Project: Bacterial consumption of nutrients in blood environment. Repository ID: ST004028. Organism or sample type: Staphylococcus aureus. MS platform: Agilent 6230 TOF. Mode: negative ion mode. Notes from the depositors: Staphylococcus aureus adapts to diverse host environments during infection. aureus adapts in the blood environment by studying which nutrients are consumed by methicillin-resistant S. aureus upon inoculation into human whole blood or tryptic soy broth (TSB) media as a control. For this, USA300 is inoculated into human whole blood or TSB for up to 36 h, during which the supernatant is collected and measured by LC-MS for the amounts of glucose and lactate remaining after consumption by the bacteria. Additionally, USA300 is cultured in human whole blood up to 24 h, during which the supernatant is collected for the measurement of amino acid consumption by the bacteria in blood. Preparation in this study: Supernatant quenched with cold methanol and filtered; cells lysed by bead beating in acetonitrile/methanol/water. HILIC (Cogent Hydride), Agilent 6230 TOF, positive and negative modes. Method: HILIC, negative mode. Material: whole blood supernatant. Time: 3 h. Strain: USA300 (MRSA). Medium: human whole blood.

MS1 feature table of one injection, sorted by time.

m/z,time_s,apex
765.210,133,1.5e4
154.967,133,1.4e4
593.240,133,1.3e4
130.926,133,1.3e4
477.233,133,1.3e4
130.949,133,9.1e3
366.961,133,7.9e3
810.169,133,7.7e3
809.081,133,7.7e3
252.910,133,6.6e3
758.487,133,6.2e3
591.146,134,2.9e4
146.955,134,2.0e4
667.238,134,1.7e4
494.248,134,1.4e4
711.105,134,9.1e3
635.873,135,2.4e4
755.833,135,1.2e4
343.022,135,1.2e4
628.289,135,9.0e3
649.262,135,8.6e3
516.998,135,6.8e3
621.269,135,6.7e3
187.943,135,6.5e3
683.325,135,6.3e3
515.914,136,3.1e4
419.021,136,1.5e4
634.289,136,1.1e4
1058.902,136,8.8e3
551.253,136,8.6e3
642.304,136,7.8e3
606.257,136,6.9e3
553.870,136,6.1e3
340.053,137,3.1e4
699.189,137,2.4e4
620.273,137,1.6e4
520.204,137,1.2e4
760.889,137,1.2e4
602.212,137,9.2e3
447.204,137,6.8e3
321.040,138,1.9e4
542.952,138,1.6e4
555.251,138,1.0e4
885.905,138,9.2e3
899.440,138,8.6e3
400.076,138,7.8e3
461.212,138,7.8e3
681.341,138,7.0e3
787.925,139,1.6e4
260.044,139,1.5e4
1037.986,139,1.2e4
765.949,139,8.9e3
654.449,139,8.3e3
544.035,139,8.0e3
1015.991,139,7.1e3
433.115,139,7.1e3
1045.985,139,6.9e3
245.040,139,6.4e3
792.980,140,2.1e4
271.003,140,1.9e4
917.996,140,1.2e4
510.153,140,1.1e4
939.975,140,9.8e3
1021.643,140,9.7e3
697.314,140,7.6e3
730.474,140,6.9e3
484.126,140,6.5e3
776.935,140,6.5e3
727.946,140,6.5e3
534.169,140,6.3e3
569.989,141,3.0e4
695.004,141,2.9e4
126.003,141,2.9e4
436.181,141,2.4e4
689.947,141,2.4e4
591.969,141,2.1e4
450.197,141,2.1e4
820.018,141,1.8e4
493.995,141,1.7e4
814.962,141,1.5e4
619.001,141,1.4e4
912.941,141,1.4e4
499.055,141,1.3e4
368.979,141,1.3e4
716.977,141,1.2e4
722.042,141,1.1e4
599.028,141,8.5e3
841.993,141,8.3e3
945.035,141,8.3e3
464.212,141,7.9e3
1045.010,141,7.4e3
890.962,141,7.4e3
839.439,141,7.3e3
571.989,141,7.0e3
605.458,141,6.9e3
944.441,141,6.6e3
466.957,142,2.2e4
157.000,142,1.3e4
422.164,142,1.2e4
1092.045,142,8.2e3
